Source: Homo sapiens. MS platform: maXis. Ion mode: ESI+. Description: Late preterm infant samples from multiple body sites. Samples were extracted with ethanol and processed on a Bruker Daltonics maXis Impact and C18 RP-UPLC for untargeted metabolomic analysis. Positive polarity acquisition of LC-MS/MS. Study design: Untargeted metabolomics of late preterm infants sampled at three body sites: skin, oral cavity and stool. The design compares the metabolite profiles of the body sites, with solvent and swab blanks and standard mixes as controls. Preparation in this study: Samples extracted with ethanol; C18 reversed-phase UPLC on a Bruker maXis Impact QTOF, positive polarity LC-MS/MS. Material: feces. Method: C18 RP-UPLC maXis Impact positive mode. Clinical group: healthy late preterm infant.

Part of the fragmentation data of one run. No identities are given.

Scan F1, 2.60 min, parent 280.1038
Ion at 92.0530, int. 36 / Ion at 108.0482, int. 59 / Ion at 122.0757, int. 7 / Ion at 124.0913, int. 100 / Ion at 125.0939, int. 8 / Ion at 156.0170, int. 50 / Ion at 186.0400, int. 15 / Ion at 204.0511, int. 69
Ion at 205.0527, int. 6 / Ion at 213.1208, int. 21

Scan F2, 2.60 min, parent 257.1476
Ion at 105.0393, int. 5 / Ion at 105.0740, int. 27 / Ion at 122.0398, int. 7 / Ion at 133.0692, int. 29 / Ion at 137.0645, int. 100 / Ion at 138.0685, int. 8 / Ion at 163.0816, int. 5 / Ion at 165.0981, int. 9

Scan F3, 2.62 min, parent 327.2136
Ion at 89.0627, int. 100 / Ion at 90.0655, int. 5 / Ion at 107.0749, int. 4 / Ion at 116.0750, int. 12 / Ion at 133.0899, int. 47 / Ion at 149.1018, int. 5 / Ion at 177.1165, int. 8 / Ion at 183.1207, int. 11
Ion at 225.0509, int. 4 / Ion at 325.1727, int. 14

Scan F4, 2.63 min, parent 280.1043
Ion at 92.0531, int. 35 / Ion at 108.0483, int. 58 / Ion at 122.0751, int. 8 / Ion at 124.0913, int. 100 / Ion at 125.0940, int. 7 / Ion at 156.0171, int. 51 / Ion at 186.0402, int. 13 / Ion at 204.0512, int. 63
Ion at 205.0541, int. 6 / Ion at 213.1214, int. 19

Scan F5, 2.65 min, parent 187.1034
Ion at 67.0569, int. 10 / Ion at 79.0573, int. 25 / Ion at 81.0735, int. 39 / Ion at 93.0735, int. 10 / Ion at 95.0546, int. 7 / Ion at 95.0889, int. 100 / Ion at 105.0484, int. 10 / Ion at 105.0736, int. 23
Ion at 123.0845, int. 69 / Ion at 124.0872, int. 10

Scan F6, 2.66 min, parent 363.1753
Ion at 105.0361, int. 7 / Ion at 163.0796, int. 5 / Ion at 164.0871, int. 2 / Ion at 181.0575, int. 2 / Ion at 199.0770, int. 1 / Ion at 305.1683, int. 27 / Ion at 306.1714, int. 4 / Ion at 347.1794, int. 2
Ion at 353.0727, int. 1 / Ion at 363.1761, int. 100

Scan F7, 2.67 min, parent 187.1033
Ion at 67.0588, int. 13 / Ion at 79.0577, int. 37 / Ion at 81.0726, int. 28 / Ion at 95.0532, int. 17 / Ion at 95.0891, int. 100 / Ion at 105.0506, int. 10 / Ion at 105.0737, int. 31 / Ion at 106.0766, int. 7
Ion at 123.0844, int. 57 / Ion at 151.0814, int. 7

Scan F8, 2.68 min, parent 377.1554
Ion at 105.0389, int. 2 / Ion at 149.0646, int. 8 / Ion at 209.0850, int. 2 / Ion at 261.1413, int. 3 / Ion at 319.1467, int. 54 / Ion at 320.1492, int. 5 / Ion at 377.1553, int. 100

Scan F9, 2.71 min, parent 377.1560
Ion at 120.0841, int. 5 / Ion at 136.0835, int. 5 / Ion at 149.0654, int. 34 / Ion at 149.1021, int. 4 / Ion at 150.0672, int. 5 / Ion at 319.1483, int. 58 / Ion at 377.1575, int. 100

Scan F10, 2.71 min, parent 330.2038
Ion at 85.0316, int. 25 / Ion at 95.0892, int. 6 / Ion at 105.0374, int. 25 / Ion at 123.0849, int. 39 / Ion at 144.1076, int. 6 / Ion at 149.0654, int. 100 / Ion at 150.0684, int. 9 / Ion at 151.0805, int. 32
Ion at 253.1149, int. 6 / Ion at 330.2032, int. 22

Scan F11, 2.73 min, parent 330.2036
Ion at 85.0320, int. 24 / Ion at 95.0893, int. 11 / Ion at 105.0375, int. 26 / Ion at 123.0847, int. 41 / Ion at 144.1075, int. 8 / Ion at 149.0651, int. 100 / Ion at 151.0812, int. 30 / Ion at 169.0924, int. 5
Ion at 253.1169, int. 5 / Ion at 330.2034, int. 26

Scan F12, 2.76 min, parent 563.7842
Ion at 70.0683, int. 24 / Ion at 151.0452, int. 17 / Ion at 268.1397, int. 22 / Ion at 283.1591, int. 27 / Ion at 303.0981, int. 100 / Ion at 304.1020, int. 15 / Ion at 335.2485, int. 21 / Ion at 337.1175, int. 43
Ion at 365.1493, int. 17 / Ion at 535.2705, int. 18

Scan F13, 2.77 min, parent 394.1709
Ion at 216.0959, int. 100 / Ion at 217.0987, int. 16 / Ion at 230.1120, int. 12 / Ion at 240.0969, int. 43 / Ion at 241.1021, int. 9 / Ion at 246.1062, int. 13 / Ion at 268.0928, int. 8 / Ion at 272.1226, int. 5
Ion at 300.1207, int. 57 / Ion at 301.1230, int. 13

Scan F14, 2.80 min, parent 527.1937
Ion at 216.0955, int. 100 / Ion at 240.0969, int. 16 / Ion at 283.1629, int. 25 / Ion at 300.1205, int. 82 / Ion at 337.1167, int. 32 / Ion at 361.1378, int. 18 / Ion at 393.1697, int. 56 / Ion at 410.2164, int. 14
Ion at 465.1882, int. 16 / Ion at 527.1938, int. 57

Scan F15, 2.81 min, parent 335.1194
Ion at 105.0376, int. 10 / Ion at 128.0578, int. 23 / Ion at 149.0653, int. 33 / Ion at 150.0702, int. 14 / Ion at 159.0976, int. 15 / Ion at 160.0485, int. 11 / Ion at 173.0568, int. 9 / Ion at 176.0759, int. 11
Ion at 289.1115, int. 51 / Ion at 335.1188, int. 100

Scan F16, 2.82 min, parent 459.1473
Ion at 182.0563, int. 100 / Ion at 183.0591, int. 8 / Ion at 184.0523, int. 4 / Ion at 208.0365, int. 99 / Ion at 209.0396, int. 10 / Ion at 210.0314, int. 4 / Ion at 327.0999, int. 44 / Ion at 328.1022, int. 6

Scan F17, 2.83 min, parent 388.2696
Ion at 89.0634, int. 86 / Ion at 133.0908, int. 100 / Ion at 134.0943, int. 5 / Ion at 177.1187, int. 29 / Ion at 371.2420, int. 13

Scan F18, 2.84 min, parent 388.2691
Ion at 89.0633, int. 100 / Ion at 90.0667, int. 5 / Ion at 133.0910, int. 81 / Ion at 134.0947, int. 6 / Ion at 177.1190, int. 27 / Ion at 371.2412, int. 11

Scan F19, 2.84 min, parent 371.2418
Ion at 87.0457, int. 5 / Ion at 89.0636, int. 100 / Ion at 99.0465, int. 6 / Ion at 128.0568, int. 7 / Ion at 133.0912, int. 60 / Ion at 149.0651, int. 5 / Ion at 160.0489, int. 11 / Ion at 174.0643, int. 6
Ion at 177.1184, int. 10 / Ion at 369.2042, int. 5

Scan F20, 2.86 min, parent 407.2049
Ion at 249.1187, int. 1 / Ion at 349.1971, int. 29 / Ion at 350.1994, int. 5 / Ion at 407.2049, int. 100

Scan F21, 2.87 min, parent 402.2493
Ion at 87.0479, int. 31 / Ion at 89.0637, int. 47 / Ion at 99.0492, int. 10 / Ion at 103.0433, int. 100 / Ion at 131.0746, int. 20 / Ion at 133.0906, int. 36 / Ion at 147.0697, int. 15 / Ion at 148.0767, int. 9
Ion at 177.1176, int. 15 / Ion at 349.1969, int. 17

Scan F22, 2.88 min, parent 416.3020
Ion at 87.0465, int. 6 / Ion at 89.0653, int. 8 / Ion at 103.0429, int. 100 / Ion at 103.0793, int. 6 / Ion at 133.0911, int. 11 / Ion at 147.0714, int. 9 / Ion at 163.1027, int. 8 / Ion at 177.1182, int. 7
Ion at 215.0697, int. 5 / Ion at 363.1792, int. 10

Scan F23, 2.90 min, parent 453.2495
Ion at 125.0641, int. 5 / Ion at 149.0668, int. 6 / Ion at 167.0728, int. 6 / Ion at 225.1165, int. 18 / Ion at 251.1330, int. 10 / Ion at 283.1644, int. 5 / Ion at 435.2387, int. 68 / Ion at 436.2452, int. 12
Ion at 451.2343, int. 31 / Ion at 453.2500, int. 100

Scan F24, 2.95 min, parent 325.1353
Ion at 106.0694, int. 25 / Ion at 114.0411, int. 21 / Ion at 128.0580, int. 100 / Ion at 132.0863, int. 26 / Ion at 134.0649, int. 19 / Ion at 147.0972, int. 62 / Ion at 160.0491, int. 65 / Ion at 174.0652, int. 73
Ion at 261.1171, int. 18 / Ion at 307.1212, int. 23

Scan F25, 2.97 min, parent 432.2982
Ion at 87.0473, int. 5 / Ion at 89.0637, int. 78 / Ion at 133.0910, int. 100 / Ion at 134.0942, int. 6 / Ion at 177.1191, int. 40 / Ion at 221.1469, int. 6 / Ion at 371.2434, int. 4 / Ion at 415.2717, int. 15

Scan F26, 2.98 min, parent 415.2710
Ion at 89.0635, int. 100 / Ion at 115.0428, int. 7 / Ion at 123.1215, int. 23 / Ion at 133.0915, int. 97 / Ion at 145.0556, int. 12 / Ion at 159.0719, int. 18 / Ion at 177.1192, int. 19 / Ion at 202.1154, int. 43
Ion at 216.1320, int. 72 / Ion at 217.1338, int. 8

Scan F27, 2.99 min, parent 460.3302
Ion at 89.0638, int. 51 / Ion at 133.0914, int. 100 / Ion at 177.1177, int. 33 / Ion at 247.0977, int. 28 / Ion at 249.0752, int. 50 / Ion at 287.0913, int. 34 / Ion at 305.1037, int. 81 / Ion at 415.2700, int. 43
Ion at 440.1940, int. 34 / Ion at 458.2054, int. 64

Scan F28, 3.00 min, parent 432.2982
Ion at 87.0475, int. 5 / Ion at 89.0633, int. 100 / Ion at 90.0666, int. 5 / Ion at 107.0759, int. 5 / Ion at 133.0913, int. 90 / Ion at 177.1188, int. 25 / Ion at 249.0755, int. 6 / Ion at 415.2745, int. 11

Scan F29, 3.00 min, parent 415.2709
Ion at 89.0639, int. 100 / Ion at 99.0477, int. 31 / Ion at 123.1214, int. 32 / Ion at 133.0913, int. 86 / Ion at 145.0563, int. 31 / Ion at 159.0723, int. 15 / Ion at 177.1203, int. 16 / Ion at 202.1142, int. 92
Ion at 216.1328, int. 58 / Ion at 239.1373, int. 20

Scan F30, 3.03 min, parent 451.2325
Ion at 207.1068, int. 1 / Ion at 225.1195, int. 1 / Ion at 393.2252, int. 23 / Ion at 394.2299, int. 4 / Ion at 451.2333, int. 100
